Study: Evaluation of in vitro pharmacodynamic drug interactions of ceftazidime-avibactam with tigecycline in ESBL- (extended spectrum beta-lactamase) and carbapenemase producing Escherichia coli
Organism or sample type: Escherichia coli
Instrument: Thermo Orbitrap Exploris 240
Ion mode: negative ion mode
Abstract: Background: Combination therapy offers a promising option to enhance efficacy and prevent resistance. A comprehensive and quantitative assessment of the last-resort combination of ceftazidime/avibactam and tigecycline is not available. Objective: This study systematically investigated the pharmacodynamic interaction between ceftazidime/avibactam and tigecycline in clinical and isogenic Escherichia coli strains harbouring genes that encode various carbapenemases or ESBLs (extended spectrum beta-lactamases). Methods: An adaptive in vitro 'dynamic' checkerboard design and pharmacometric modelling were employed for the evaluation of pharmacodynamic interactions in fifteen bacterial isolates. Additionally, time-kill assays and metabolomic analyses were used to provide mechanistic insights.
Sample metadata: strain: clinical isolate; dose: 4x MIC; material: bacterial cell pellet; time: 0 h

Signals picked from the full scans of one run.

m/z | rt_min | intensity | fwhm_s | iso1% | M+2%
387.0039 | 8.95 | 4.6e5 | 9 | - | -
509.0218 | 8.95 | 2.1e5 | 15 | - | -
70.4495 | 8.95 | 1.7e5 | 8 | - | -
141.0055 | 8.96 | 3.7e5 | 11 | - | -
486.0067 | 8.96 | 1.3e5 | 11 | - | -
283.0287 | 8.97 | 4.7e5 | 34 | - | -
223.0274 | 8.97 | 4.2e5 | 11 | - | -
469.1644 | 8.97 | 2.2e5 | 7 | - | -
363.9861 | 8.97 | 1.9e5 | 5 | - | -
416.0536 | 8.98 | 5.3e5 | 6 | - | -
666.0688 | 8.98 | 5.1e5 | 6 | - | -
498.0560 | 8.98 | 4.1e5 | 8 | - | -
580.0588 | 8.98 | 2.9e5 | 7 | - | -
529.0378 | 8.98 | 2.2e5 | 11 | - | -
718.0459 | 8.98 | 2.0e5 | 6 | - | -
198.9757 | 8.98 | 1.9e5 | 6 | - | -
830.0747 | 8.98 | 1.9e5 | 4 | - | -
744.0648 | 8.98 | 1.5e5 | 7 | - | -
269.2124 | 8.98 | 1.4e5 | 3 | - | -
420.0605 | 8.99 | 1.4e6 | 6 | - | -
170.0437 | 8.99 | 9.7e5 | 5 | - | -
76.2565 | 8.99 | 3.1e5 | 3 | - | -
502.0632 | 9.00 | 1.1e6 | 7 | 17 | -
338.0571 | 9.00 | 1.1e6 | 7 | - | -
584.0657 | 9.00 | 8.7e5 | 8 | - | -
662.0618 | 9.00 | 3.0e5 | 5 | - | -
82.0031 | 9.00 | 2.9e5 | 14 | - | -
463.0125 | 9.00 | 2.4e5 | 21 | - | -
141.0018 | 9.00 | 1.8e5 | 8 | - | -
88.0405 | 9.01 | 7.3e5 | 11 | - | -
334.0498 | 9.01 | 4.1e5 | 7 | - | -
345.0160 | 9.01 | 2.8e5 | 18 | - | -
656.9967 | 9.01 | 2.5e5 | 16 | - | -
492.9907 | 9.01 | 2.1e5 | 7 | - | -
539.0212 | 9.01 | 1.6e5 | 11 | - | -
448.0366 | 9.01 | 1.3e5 | 9 | - | -
121.0887 | 9.01 | 1.3e5 | 168 | - | -
256.0539 | 9.02 | 5.0e5 | 7 | - | -
196.9945 | 9.02 | 3.7e5 | 12 | - | -
748.0719 | 9.02 | 3.7e5 | 6 | - | -
60.0180 | 9.02 | 2.3e5 | 5 | - | -
127.9967 | 9.02 | 1.3e5 | 5 | - | -
92.0476 | 9.03 | 1.8e6 | 13 | - | -
172.9581 | 9.03 | 2.5e5 | 9 | - | -
574.9937 | 9.03 | 2.4e5 | 4 | - | -
472.0042 | 9.03 | 2.0e5 | 16 | - | -
727.0189 | 9.03 | 1.7e5 | 6 | - | -
140.9940 | 9.04 | 1.2e6 | 6 | - | -
649.0092 | 9.04 | 6.7e5 | 16 | - | -
390.0012 | 9.04 | 3.9e5 | 14 | - | -
223.0130 | 9.04 | 3.1e5 | 4 | - | -
809.0220 | 9.04 | 2.8e5 | 4 | - | -
137.1047 | 9.04 | 2.2e5 | 149 | - | -
403.0007 | 9.05 | 9.0e5 | 21 | - | -
141.0240 | 9.05 | 4.4e5 | 21 | - | -
731.0119 | 9.05 | 3.0e5 | 14 | - | -
523.0013 | 9.05 | 1.3e5 | 7 | - | -
305.0422 | 9.05 | 1.2e5 | 6 | - | -
241.0808 | 9.06 | 5.5e5 | 7 | - | -
142.0233 | 9.06 | 2.3e5 | 6 | - | -
225.9946 | 9.06 | 1.2e5 | 4 | - | -
307.9979 | 9.06 | 1.0e5 | 18 | - | -
269.2124 | 9.07 | 1.7e5 | 203 | - | -
405.0873 | 9.07 | 1.5e5 | 5 | - | -
487.0901 | 9.07 | 1.1e5 | 3 | - | -
415.3072 | 9.07 | 1.1e5 | 10 | - | -
297.2437 | 9.07 | 1.1e5 | 70 | - | -
323.0839 | 9.08 | 1.7e5 | 5 | - | -
244.0552 | 9.08 | 1.4e5 | 4 | - | -
568.0093 | 9.08 | 1.4e5 | 9 | - | -
449.0329 | 9.08 | 8.2e4 | 6 | - | -
61.9884 | 9.09 | 1.4e6 | 10 | - | -
159.0777 | 9.09 | 5.1e5 | 6 | - | -
634.9934 | 9.09 | 8.8e4 | 12 | - | -
143.9916 | 9.10 | 9.6e5 | 36 | - | -
387.0141 | 9.11 | 2.1e5 | 3 | - | -
282.2521 | 9.11 | 1.8e5 | 173 | - | -
111.0201 | 9.11 | 1.4e5 | 10 | - | -
381.0100 | 9.12 | 1.9e5 | 34 | - | -
451.0805 | 9.12 | 1.3e5 | 9 | - | -
119.0351 | 9.12 | 7.3e4 | 19 | - | -
449.0738 | 9.13 | 8.6e4 | 6 | - | -
614.0828 | 9.14 | 4.9e5 | 8 | - | -
354.0585 | 9.14 | 1.5e5 | 8 | - | -
206.0388 | 9.14 | 1.3e5 | 10 | - | -
778.0884 | 9.14 | 1.2e5 | 9 | - | -
223.0128 | 9.14 | 1.2e5 | 4 | - | -
470.9877 | 9.14 | 1.0e5 | 6 | - | -
207.0422 | 9.15 | 1.7e6 | 11 | - | -
368.0743 | 9.15 | 1.3e6 | 10 | 10 | 3
450.0772 | 9.15 | 1.2e6 | 9 | - | -
286.0708 | 9.15 | 1.0e6 | 11 | - | -
203.0644 | 9.15 | 3.8e5 | 11 | - | -
76.0315 | 9.15 | 3.0e5 | 10 | - | -
431.1247 | 9.15 | 1.0e5 | 4 | - | -
285.0673 | 9.15 | 1.0e5 | 9 | - | -
143.0239 | 9.15 | 8.7e4 | 7 | - | -
267.1182 | 9.17 | 1.3e6 | 6 | - | -
532.0800 | 9.17 | 7.8e5 | 9 | 14 | -
190.0520 | 9.17 | 2.6e5 | 17 | - | -
696.0856 | 9.17 | 2.5e5 | 8 | - | -
436.0616 | 9.17 | 1.4e5 | 13 | - | -
284.0299 | 9.17 | 7.2e4 | 4 | - | -
266.1148 | 9.18 | 1.7e5 | 6 | - | -
518.0644 | 9.18 | 1.3e5 | 11 | - | -
200.0543 | 9.18 | 1.3e5 | 12 | - | -
367.0708 | 9.18 | 9.8e4 | 8 | - | -
118.0512 | 9.18 | 9.4e4 | 14 | - | -
600.0669 | 9.18 | 8.9e4 | 6 | - | -
548.0539 | 9.18 | 7.2e4 | 5 | - | -
141.0138 | 9.19 | 7.2e5 | 11 | - | -
121.0612 | 9.19 | 2.4e5 | 12 | - | -
180.0232 | 9.19 | 1.3e5 | 12 | - | -
387.0443 | 9.19 | 1.3e5 | 11 | - | -
513.1272 | 9.19 | 7.5e4 | 7 | - | -
130.0875 | 9.20 | 7.9e4 | 10 | - | -
170.0921 | 9.22 | 1.3e5 | 139 | - | -
388.9852 | 9.22 | 1.2e5 | 18 | - | -
299.0064 | 9.23 | 2.4e5 | 39 | - | -
85.0296 | 9.23 | 1.9e5 | 7 | - | -
305.0143 | 9.23 | 1.2e5 | 5 | - | -
141.0134 | 9.26 | 6.6e5 | 4 | - | -
179.0384 | 9.26 | 4.8e5 | 35 | - | -
141.0399 | 9.26 | 3.8e5 | 7 | - | -
258.1824 | 9.26 | 1.5e5 | 6 | - | -
61.9884 | 9.27 | 2.0e6 | 13 | - | -
119.0172 | 9.27 | 6.2e5 | 34 | 6 | -
448.1503 | 9.27 | 1.0e5 | 6 | - | -
266.0745 | 9.27 | 9.6e4 | 16 | - | -
85.0296 | 9.28 | 3.9e5 | 8 | - | -
352.2136 | 9.28 | 2.1e5 | 23 | 23 | -
140.9942 | 9.29 | 3.2e5 | 8 | - | -
307.0677 | 9.29 | 3.1e5 | 8 | 13 | -
222.0305 | 9.29 | 2.1e5 | 13 | - | -
367.0893 | 9.29 | 1.8e5 | 7 | - | -
688.4920 | 9.29 | 1.7e5 | 11 | 64 | -
303.0341 | 9.29 | 1.5e5 | 11 | - | -
375.1797 | 9.29 | 1.2e5 | 13 | 36 | -
294.1794 | 9.29 | 1.2e5 | 17 | - | -
234.9760 | 9.29 | 8.3e4 | 69 | - | -
141.0385 | 9.30 | 1.6e5 | 3 | - | -
167.0328 | 9.30 | 1.2e5 | 7 | - | -
253.1448 | 9.30 | 8.7e4 | 16 | - | -
276.9920 | 9.32 | 9.6e4 | 20 | - | -
493.0847 | 9.32 | 9.3e4 | 7 | - | -
154.0578 | 9.32 | 7.3e4 | 24 | - | -
235.1215 | 9.33 | 9.0e4 | 22 | - | -
85.9997 | 9.34 | 8.7e4 | 125 | - | -
156.9911 | 9.35 | 8.2e5 | 19 | 5 | -
203.0233 | 9.35 | 1.5e5 | 41 | - | -
92.0476 | 9.36 | 5.1e5 | 19 | - | -
235.9739 | 9.36 | 1.3e5 | 127 | - | -
61.0182 | 9.37 | 2.1e6 | 2 | - | -
73.0296 | 9.37 | 4.2e5 | 26 | - | -
323.0448 | 9.38 | 2.7e5 | 14 | 6 | 12
61.0182 | 9.40 | 2.2e6 | 17 | - | -
286.1775 | 9.40 | 1.0e5 | 6 | 22 | -
202.0265 | 9.43 | 1.3e5 | 128 | - | -
158.9892 | 9.44 | 7.7e4 | 117 | - | -
134.0474 | 9.46 | 9.9e4 | 117 | - | -
73.0296 | 9.48 | 3.7e5 | 6 | - | -
156.9911 | 9.49 | 8.7e5 | 7 | - | -
129.9760 | 9.49 | 1.5e5 | 18 | - | -
169.0557 | 9.50 | 7.9e4 | 9 | - | -
251.0594 | 9.51 | 7.6e4 | 25 | - | -
202.0292 | 9.53 | 7.6e4 | 79 | - | -
83.0252 | 9.56 | 5.4e5 | 24 | - | -
213.0172 | 9.57 | 4.8e5 | 8 | 6 | -
73.0296 | 9.57 | 3.4e5 | 6 | - | -
295.0203 | 9.58 | 9.2e4 | 9 | - | -
201.0257 | 9.61 | 1.0e6 | 143 | - | -
73.0296 | 9.63 | 3.5e5 | 5 | - | -
132.8681 | 9.65 | 2.4e5 | 15 | - | -
141.0134 | 9.65 | 2.0e5 | 8 | - | -
140.9946 | 9.65 | 1.2e5 | 3 | - | -
141.0407 | 9.65 | 1.1e5 | 4 | - | -
61.0183 | 9.67 | 2.0e6 | 4 | - | -
61.0182 | 9.70 | 2.0e6 | 7 | - | -
156.9911 | 9.70 | 8.2e5 | 115 | - | -
179.0384 | 9.70 | 1.3e5 | 21 | - | -
141.0395 | 9.70 | 1.1e5 | 8 | - | -
140.9934 | 9.70 | 8.2e4 | 3 | - | -
155.0020 | 9.72 | 2.9e5 | 52 | 4 | -
73.0296 | 9.73 | 3.5e5 | 2 | - | -
132.8680 | 9.74 | 2.6e5 | 6 | - | -
77.0286 | 9.76 | 1.3e6 | 3 | - | -
162.0063 | 9.78 | 1.9e5 | 6 | - | -
388.0745 | 9.78 | 1.2e5 | 14 | - | -
172.9581 | 9.79 | 2.6e5 | 110 | - | -
320.0478 | 9.79 | 1.4e5 | 13 | - | -
293.0288 | 9.79 | 1.1e5 | 17 | - | -
77.0286 | 9.80 | 1.8e6 | 6 | - | -
159.0318 | 9.80 | 3.8e5 | 7 | - | -
74.0248 | 9.80 | 3.2e5 | 8 | - | -
83.0252 | 9.81 | 5.2e5 | 8 | - | -
73.0296 | 9.82 | 3.7e5 | 9 | - | -
140.9944 | 9.82 | 8.6e4 | 5 | - | -
61.0182 | 9.83 | 2.0e6 | 3 | - | -
119.9472 | 9.83 | 2.2e5 | 36 | - | -
121.9442 | 9.83 | 8.0e4 | 35 | - | -
